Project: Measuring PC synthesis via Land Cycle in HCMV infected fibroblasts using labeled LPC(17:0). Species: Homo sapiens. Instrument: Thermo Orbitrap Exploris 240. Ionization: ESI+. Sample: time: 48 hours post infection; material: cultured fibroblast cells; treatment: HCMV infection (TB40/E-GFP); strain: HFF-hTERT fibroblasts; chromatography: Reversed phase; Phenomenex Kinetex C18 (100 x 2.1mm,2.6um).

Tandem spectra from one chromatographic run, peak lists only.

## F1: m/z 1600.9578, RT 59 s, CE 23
mass/charge | Relative intensity
--- | ---
360.546 | 806
397.563 | 964
444.658 | 999
661.597 | 965
725.908 | 835
832.057 | 792
1130.254 | 890

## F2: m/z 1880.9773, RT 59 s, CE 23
mass/charge | Relative intensity
--- | ---
162.795 | 764
253.393 | 769
267.655 | 749
304.888 | 735
398.131 | 999
642.483 | 897
650.132 | 884
1058.469 | 891
1419.389 | 820

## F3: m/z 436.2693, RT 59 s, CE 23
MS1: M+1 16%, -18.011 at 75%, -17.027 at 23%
mass/charge | Relative intensity
--- | ---
63.793 | 999
65.350 | 970
68.447 | 869
73.932 | 965
74.094 | 944
82.317 | 952
85.403 | 826
86.444 | 839
88.978 | 973
89.639 | 883
89.656 | 893
105.734 | 796
107.690 | 840
110.753 | 786

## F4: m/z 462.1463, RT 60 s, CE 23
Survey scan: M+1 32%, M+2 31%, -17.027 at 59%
mass/charge | Relative intensity
--- | ---
54.029 | 893
87.074 | 814
91.915 | 888
121.151 | 999
172.844 | 866
261.751 | 874
298.681 | 891

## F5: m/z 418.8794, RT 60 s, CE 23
mass/charge | Relative intensity
--- | ---
64.918 | 926
79.112 | 999
191.962 | 736
224.909 | 843
253.036 | 830

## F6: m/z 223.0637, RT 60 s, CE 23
mass/charge | Relative intensity
--- | ---
55.072 | 151
150.882 | 123
176.099 | 138
206.862 | 154
223.064 | 999

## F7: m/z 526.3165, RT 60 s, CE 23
mass/charge | Relative intensity
--- | ---
87.062 | 884
169.833 | 958
209.176 | 879
299.317 | 999
425.834 | 916

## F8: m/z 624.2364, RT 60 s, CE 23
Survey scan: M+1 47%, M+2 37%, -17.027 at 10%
mass/charge | Relative intensity
--- | ---
67.101 | 647
92.050 | 655
119.999 | 651
193.878 | 600
239.095 | 999
246.910 | 649
292.812 | 726
319.852 | 718
528.397 | 707

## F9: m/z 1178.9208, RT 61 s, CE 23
mass/charge | Relative intensity
--- | ---
137.859 | 793
154.092 | 758
253.087 | 751
428.469 | 744
657.487 | 980
749.637 | 999

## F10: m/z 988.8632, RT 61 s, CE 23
mass/charge | Relative intensity
--- | ---
124.986 | 787
382.944 | 820
497.141 | 999
598.119 | 903
732.769 | 936
798.700 | 750
880.502 | 908

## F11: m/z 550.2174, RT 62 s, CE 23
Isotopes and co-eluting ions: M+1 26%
mass/charge | Relative intensity
--- | ---
88.979 | 919
132.034 | 901
133.973 | 999
195.816 | 988
220.977 | 881
329.990 | 871

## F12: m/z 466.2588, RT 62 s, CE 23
mass/charge | Relative intensity
--- | ---
59.940 | 911
78.064 | 999
145.932 | 902
214.883 | 925
